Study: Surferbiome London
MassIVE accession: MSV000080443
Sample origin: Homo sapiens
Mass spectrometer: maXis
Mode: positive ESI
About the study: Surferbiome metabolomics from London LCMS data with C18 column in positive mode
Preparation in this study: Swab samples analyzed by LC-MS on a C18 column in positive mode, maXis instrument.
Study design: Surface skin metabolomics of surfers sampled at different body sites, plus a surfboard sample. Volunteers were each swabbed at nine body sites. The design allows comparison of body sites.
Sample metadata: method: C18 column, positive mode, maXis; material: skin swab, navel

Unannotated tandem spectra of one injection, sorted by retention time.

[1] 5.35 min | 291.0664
97.0328(58) 99.0003(44) 109.0492(48) 121.0531(45)
127.0581(55) 129.8375(54) 132.0434(44) 133.0066(47)
162.9830(56) 163.0399(44) 165.0584(48) 169.0217(47)
173.0084(45) 177.0469(48) 179.0399(50) 188.0249(50)
191.0922(54) 193.0388(94) 211.1174(48) 212.1133(56)
231.0452(53) 246.9551(62) 248.9548(52) 255.0849(56)
257.0329(52) 266.0591(44) 273.0647(61) 291.0659(100)

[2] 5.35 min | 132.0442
86.0580(52) 90.9053(16) 91.0171(21) 132.0438(100)

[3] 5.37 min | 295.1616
89.0553(12) 95.0657(29) 98.0833(11) 99.0600(11)
113.0693(12) 119.0616(12) 121.0731(17) 124.0907(11)
139.0849(11) 143.0794(15) 153.0952(18) 155.0757(12)
161.0962(31) 165.0265(12) 179.1069(11) 195.0972(27)
231.1584(14) 234.1833(11) 243.1632(17) 249.0125(11)
259.1530(19) 261.1682(17) 277.1570(100) 277.2109(11)
278.1591(26) 279.1245(12) 279.1694(45) 295.1612(75)

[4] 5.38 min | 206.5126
92.9764(31) 93.0455(42) 105.0109(81) 106.0170(58)
121.0781(73) 147.9561(25) 149.0703(45) 160.9614(58)
161.9590(31) 177.0126(15) 187.0926(39) 194.9655(63)
196.9731(100) 204.0128(56)

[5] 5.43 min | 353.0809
93.0703(18) 97.1058(14) 101.0671(18) 103.0774(40)
139.1116(16) 147.1226(15) 149.0570(15) 155.1027(16)
163.1183(15) 164.0794(16) 164.1151(14) 195.1233(17)
197.1277(17) 206.1342(18) 206.1570(15) 215.1429(15)
221.1564(16) 239.1476(15) 269.2166(17) 279.2283(21)
282.0270(16) 319.2293(24) 333.6593(20) 335.1898(16)
335.2278(21) 335.2735(17) 336.1950(16) 353.0799(100)

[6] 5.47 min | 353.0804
103.0749(7) 109.1023(9) 119.0836(8) 121.1071(9)
143.1138(7) 147.1175(8) 149.0610(11) 155.1073(9)
157.0992(9) 159.1221(8) 165.0864(10) 176.1408(8)
196.0793(9) 205.1247(9) 212.1678(8) 222.1563(9)
233.2358(9) 236.1624(8) 237.1470(15) 247.1377(13)
270.1497(9) 275.1585(8) 281.1092(8) 291.1935(8)
301.1824(8) 336.2754(9) 337.2351(20) 353.0784(100)

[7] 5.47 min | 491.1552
105.0358(14) 106.0392(2) 149.0616(16) 150.0646(3)
160.9921(7) 165.0909(1) 179.0039(5) 197.0143(1)
249.0422(3) 267.0565(3) 334.0985(100) 335.1003(14)
336.0950(4) 345.0662(1) 353.0673(2) 371.0801(6)
372.0829(2) 389.0907(3) 475.1073(16) 476.1102(4)
477.1127(2)

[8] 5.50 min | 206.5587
97.0646(17) 105.0362(100) 106.0377(21) 121.1031(11)
127.1129(14) 160.1084(10) 160.9904(15) 161.9954(9)
164.0945(14) 165.0252(14) 166.1200(15) 178.9995(25)
179.1400(11) 182.9756(16) 186.0430(16) 189.1249(10)
195.0506(21) 195.0786(12) 196.1239(13) 197.0135(29)
198.0103(19) 200.9808(8) 201.0146(13) 203.8996(16)

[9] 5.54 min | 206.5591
77.0394(9) 99.0448(10) 104.9872(10) 105.0356(100)
106.0388(26) 109.1003(10) 111.0818(13) 131.0880(10)
135.1058(12) 146.0971(10) 151.1326(13) 153.1554(9)
160.9951(14) 174.0788(12) 177.0418(15) 179.0039(23)
179.1109(10) 180.0005(12) 180.9967(12) 186.0458(12)
194.9788(9) 195.0459(36) 195.1231(10) 196.0550(12)
196.1212(12) 197.0127(16) 197.0549(11) 204.0525(10)

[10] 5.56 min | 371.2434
93.0682(7) 97.0657(6) 97.1022(9) 98.1073(5)
101.0658(5) 107.0893(6) 109.0712(5) 109.1061(6)
125.0968(12) 127.1125(24) 132.1060(7) 149.0616(32)
153.0963(6) 171.1045(8) 181.1196(5) 189.1145(11)
227.1277(7) 255.2328(20) 259.0817(5) 268.2622(9)
272.0973(7) 293.2138(6) 305.1142(5) 309.1972(5)
337.2393(7) 355.2496(6) 369.2722(6) 371.2448(100)

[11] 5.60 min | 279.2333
85.0688(38) 91.0560(63) 93.0729(33) 95.0888(53)
97.0665(31) 97.1021(38) 107.0872(60) 109.1037(46)
119.0923(56) 121.0986(35) 131.1083(41) 133.1016(43)
135.0432(32) 147.1183(54) 150.0201(35) 151.1474(49)
153.1331(35) 155.1435(72) 161.1319(43) 190.0856(35)
193.1604(45) 218.1069(65) 233.1351(33) 233.1936(38)
245.2263(33) 260.1674(32) 263.2369(65) 279.2342(100)

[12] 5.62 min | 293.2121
93.0261(9) 95.0482(11) 95.0852(9) 105.0701(14)
108.0915(10) 121.1024(16) 123.0821(9) 127.1134(14)
137.1025(14) 139.0810(10) 151.1130(15) 161.0985(16)
165.0892(16) 165.1263(13) 177.1315(16) 179.1082(9)
197.0149(16) 219.2124(10) 223.1325(18) 247.2237(10)
249.1469(16) 251.1289(10) 253.1436(14) 257.1903(12)
264.0930(10) 275.2043(26) 277.2137(10) 293.2131(100)

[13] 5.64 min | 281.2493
91.0524(42) 97.1028(70) 105.0341(53) 105.0703(60)
106.0389(38) 125.0978(34) 139.1138(36) 141.0951(31)
142.1288(37) 161.1340(30) 162.1348(38) 163.1539(40)
165.1594(33) 167.1057(38) 167.1442(68) 172.1382(32)
179.1516(36) 197.1618(37) 199.2376(38) 212.2088(31)
213.1916(29) 223.1652(37) 245.2277(37) 249.0638(37)
262.1500(57) 262.1816(40) 265.1387(30) 281.2491(100)

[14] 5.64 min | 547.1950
129.0568(3) 145.1042(3) 147.1170(3) 149.0593(3)
167.1077(3) 174.0815(2) 219.1655(2) 231.1745(2)
233.0807(13) 245.1345(3) 292.1342(3) 301.1726(3)
305.1727(3) 337.1076(100) 337.1479(5) 337.2360(5)
338.1109(22) 339.1107(3) 340.1266(2) 340.2054(2)
467.3132(3) 509.3211(3) 527.3181(4) 527.3612(3)
528.3247(3) 545.3112(5) 545.3578(9) 545.4557(3)

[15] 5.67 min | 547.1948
97.1057(3) 99.0454(5) 105.0727(4) 157.0818(4)
167.1082(5) 168.1069(5) 233.0786(29) 234.0862(3)
253.1425(3) 293.2161(4) 305.1802(3) 337.1062(100)
337.2351(8) 338.1100(27) 339.1114(6) 340.1166(3)
343.3356(3) 345.2130(3) 357.2480(4) 359.2284(3)
391.1918(4) 393.2190(3) 433.2155(3) 487.2986(3)
511.3262(3) 513.3214(4) 529.3625(3) 545.3666(8)

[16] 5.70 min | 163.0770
80.9669(7) 90.0460(6) 90.8741(7) 103.0551(5)
105.0349(41) 105.0891(3) 106.0421(9) 106.9187(6)
110.9351(6) 119.0516(13) 129.0725(5) 135.0434(7)
146.0563(8) 146.1019(4) 151.9622(4) 163.0769(100)

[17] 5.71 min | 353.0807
95.0850(6) 105.0707(6) 117.0749(6) 123.1152(6)
125.0969(6) 137.1343(7) 153.0865(6) 167.1053(6)
178.1252(6) 189.1122(7) 203.1113(6) 207.1227(6)
223.1501(6) 228.0496(6) 234.1598(6) 235.1359(7)
236.1626(6) 252.1600(6) 277.2136(7) 309.2290(6)
330.1137(6) 334.6728(6) 335.2806(6) 337.2393(11)
347.8702(6) 351.1227(100) 351.1717(6) 353.0794(26)

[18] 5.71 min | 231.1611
77.9143(6) 99.0171(9) 99.0488(1) 100.0106(6)
101.0240(100) 102.0265(8) 102.8857(2) 105.0320(6)
126.9874(5) 147.1152(7) 157.0876(51) 158.0926(7)
164.9793(4) 174.0918(8) 175.1064(8) 179.1029(4)
195.1536(11) 204.1098(10) 209.0668(8) 212.1391(7)
212.8142(5) 213.1421(6) 215.1317(7) 218.1042(5)
221.0823(7)

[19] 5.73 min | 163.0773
91.0637(6) 93.1124(5) 105.0361(32) 105.0931(2)
106.0367(4) 119.0482(16) 127.1039(4) 131.0538(6)
137.1048(5) 138.1168(8) 163.0775(100)

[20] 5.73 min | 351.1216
89.0321(4) 91.0542(5) 107.8952(5) 109.0636(9)
119.0859(4) 133.0902(5) 142.1169(5) 149.1013(5)
151.1015(5) 153.0226(6) 191.1093(5) 208.1423(6)
222.1831(4) 231.0735(5) 274.1145(6) 279.0834(6)
281.1361(5) 294.1521(5) 309.1555(5) 313.1950(6)
315.1646(5) 331.1939(8) 333.2397(6) 334.2365(5)
335.2293(4) 348.3671(5) 349.1898(5) 351.1223(100)

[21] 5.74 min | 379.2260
77.0376(2) 99.0804(2) 111.1173(2) 149.0636(4)
165.0329(2) 169.0536(2) 175.0171(100) 176.0196(6)
193.0289(25) 194.0334(2) 226.1833(2) 240.2737(2)
249.0895(26) 265.1515(2) 267.1032(3) 281.2594(2)
305.1533(23) 305.1951(3) 306.1528(4) 321.2566(2)
323.1649(16) 333.1689(2) 337.1064(2) 358.2076(2)
361.2391(2) 363.2805(2) 377.2266(3) 379.2277(49)

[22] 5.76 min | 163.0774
91.0601(10) 103.1318(11) 105.0351(100) 106.0367(7)
106.0654(14) 119.0491(11) 120.0489(10) 130.1180(11)
163.0760(97)

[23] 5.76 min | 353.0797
109.1017(23) 118.0886(20) 123.0491(28) 135.0850(24)
139.0763(21) 155.1061(24) 155.1471(20) 175.1531(21)
191.1341(20) 195.1231(20) 211.1096(21) 213.0637(21)
222.0735(21) 225.1710(20) 233.1814(21) 241.1342(20)
245.2369(25) 247.1754(21) 263.2356(40) 293.2460(21)
313.1833(86) 319.7122(25) 331.1932(40) 335.2856(44)
351.1234(100) 351.2169(22) 351.2528(22) 353.0823(70)

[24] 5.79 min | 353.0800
91.0544(55) 107.0811(46) 127.1151(38) 143.1091(35)
173.1592(32) 187.1209(36) 205.1333(31) 207.0853(33)
235.1493(38) 243.1757(34) 255.1676(30) 261.2182(54)
264.1747(30) 264.1974(37) 265.0931(30) 275.2048(38)
279.1497(29) 289.1515(34) 291.2408(41) 313.1870(83)
325.2449(31) 331.1960(100) 332.1391(35) 337.2614(37)
351.1189(69) 351.2071(37) 351.2520(38) 353.0797(49)

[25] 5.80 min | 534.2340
89.0790(3) 95.0908(5) 99.0457(5) 105.0362(7)
113.0577(8) 149.0612(100) 149.0898(4) 150.0645(11)
159.0687(3) 159.1038(4) 185.0871(3) 193.0871(13)
193.1245(3) 194.0923(4) 205.1219(4) 231.1731(4)
251.1329(3) 261.1138(5) 307.1190(56) 308.1219(15)
337.1061(5) 351.1483(12) 497.3376(4) 517.2012(6)
517.3112(4) 531.3358(4) 532.3909(3) 534.2344(8)

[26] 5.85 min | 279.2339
95.0858(42) 105.0729(25) 117.0726(27) 121.1011(28)
137.1166(28) 137.1455(27) 138.1030(23) 167.0909(32)
178.0777(29) 178.1307(23) 179.0860(36) 189.1279(23)
191.0903(30) 195.0844(30) 203.0464(32) 205.0995(23)
206.1542(25) 219.2117(44) 223.0746(34) 229.0656(24)
233.1402(32) 235.2015(24) 237.1475(26) 245.1671(29)
251.0750(45) 258.1168(28) 260.1199(29) 279.2336(100)

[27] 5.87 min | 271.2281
81.0707(36) 83.0895(37) 90.0554(83) 95.0859(98)
97.1038(42) 99.0488(41) 115.0789(34) 125.0928(41)
125.1297(37) 133.1044(36) 133.8541(34) 135.1187(33)
138.1341(35) 149.1354(49) 153.1259(34) 171.1381(37)
175.1505(37) 183.0887(36) 191.1836(32) 193.1921(38)
198.7888(38) 207.2075(41) 217.0868(35) 218.1953(32)
224.2085(35) 235.2087(59) 253.1776(64) 271.2286(100)

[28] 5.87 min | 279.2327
81.0735(86) 91.0557(45) 95.0842(85) 105.0722(46)
117.0684(75) 121.0638(54) 123.1193(45) 135.0850(35)
137.1319(55) 139.0769(36) 142.0980(36) 149.0950(54)
181.1251(32) 187.1727(34) 191.0879(42) 192.1468(31)
195.0800(47) 217.1981(45) 218.1108(60) 223.0760(100)
223.1710(43) 233.1343(81) 234.1326(38) 243.2064(38)
251.0656(44) 261.2183(44) 266.0880(35) 279.2344(72)

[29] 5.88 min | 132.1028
86.0993(77) 87.0996(44) 113.9654(17) 132.1038(100)

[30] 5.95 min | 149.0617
93.9179(2) 105.0348(23) 105.8771(2) 129.9321(1)
149.0615(100)
